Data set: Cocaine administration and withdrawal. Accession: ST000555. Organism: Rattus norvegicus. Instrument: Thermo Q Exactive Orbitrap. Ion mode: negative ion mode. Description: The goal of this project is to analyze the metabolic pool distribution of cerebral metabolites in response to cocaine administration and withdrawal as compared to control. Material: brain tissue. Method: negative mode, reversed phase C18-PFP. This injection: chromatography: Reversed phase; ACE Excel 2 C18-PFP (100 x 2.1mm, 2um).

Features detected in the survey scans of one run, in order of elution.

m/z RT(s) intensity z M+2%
118.0 90 6.7e3 - -
243.1 90 3.0e4 - -
221.2 90 2.6e4 - -
440.2 90 1.5e4 1 14
465.2 90 9.8e3 1 -
244.2 90 8.8e3 - -
256.2 91 8.8e3 - -
167.0 91 4.7e4 1 -
324.1 91 3.3e4 1 -
219.1 91 9.2e3 - -
301.2 91 8.2e3 - -
475.1 91 7.9e3 - -
289.1 91 7.5e3 - -
354.2 91 6.2e3 - -
350.1 92 2.2e4 1 16
419.2 92 1.5e4 1 -
719.9 92 5.9e3 1 -
700.1 92 5.9e3 1 -
622.0 92 2.4e4 1 20
229.1 92 6.4e3 - -
206.1 93 2.8e4 - -
274.1 93 1.7e4 - -
680.0 93 1.5e4 1 29
259.2 93 1.5e4 - -
476.2 93 1.4e4 - -
811.1 93 4.3e4 1 13
257.1 93 2.3e4 - -
629.0 93 1.2e4 1 -
427.2 93 1.0e4 - -
627.1 93 1.0e4 1 -
833.2 93 8.3e3 - -
755.9 93 7.9e3 1 -
228.1 93 7.6e3 - -
444.2 94 1.6e4 - -
736.0 94 1.1e4 - -
835.1 94 1.0e4 1 -
719.3 94 6.2e3 - -
597.7 94 1.2e4 - -
288.1 94 7.9e3 - -
301.2 94 6.6e3 - -
712.1 94 6.6e3 - -
490.6 94 6.0e3 - -
802.2 94 4.3e4 - -
135.1 94 4.3e4 1 -
330.1 94 2.4e4 1 -
825.1 94 1.4e4 1 -
865.7 94 1.2e4 - -
544.1 94 8.6e3 - -
602.9 94 6.9e3 - -
208.1 95 4.5e4 1 -
420.2 95 1.6e4 1 -
859.1 95 7.6e3 1 -
307.1 95 7.0e3 - -
229.1 95 1.5e4 - -
264.1 95 8.6e3 1 -
987.0 95 6.2e3 1 -
719.2 95 5.8e3 - -
567.1 96 2.4e4 1 10
372.1 96 2.1e4 1 -
591.2 96 1.7e4 1 17
663.9 96 1.6e4 1 -
761.1 96 1.0e4 1 -
393.2 96 9.3e3 - -
378.3 96 7.2e3 - -
369.2 96 2.4e4 1 -
753.1 96 7.2e3 1 -
694.9 97 2.7e4 1 -
977.8 97 2.3e4 1 18
435.1 97 1.1e4 - -
243.2 97 8.7e3 - -
663.1 97 6.3e3 - -
287.1 97 6.0e3 - -
155.1 97 5.9e3 - -
170.0 97 4.4e4 - -
259.1 97 3.1e4 1 -
768.9 97 1.7e4 1 -
895.9 97 1.3e4 1 -
222.1 97 1.2e4 - -
870.2 97 1.2e4 1 29
587.2 97 1.1e4 1 -
126.1 97 7.5e3 - -
453.2 97 5.8e3 - -
316.1 98 2.3e4 - -
330.1 98 1.6e4 - -
315.0 98 8.4e3 - -
383.2 98 2.2e4 - -
134.0 98 9.0e3 - -
452.2 98 7.5e3 - -
251.1 99 2.1e4 - -
393.0 99 1.1e4 - -
434.1 99 8.1e3 - -
217.2 99 7.4e3 1 -
256.2 99 6.3e3 - -
187.1 99 6.2e3 - -
325.1 99 8.0e3 - -
419.2 99 7.7e3 - -
677.3 99 7.7e3 1 -
162.1 99 7.6e3 - -
445.2 99 7.2e3 - -
454.2 99 6.9e3 - -
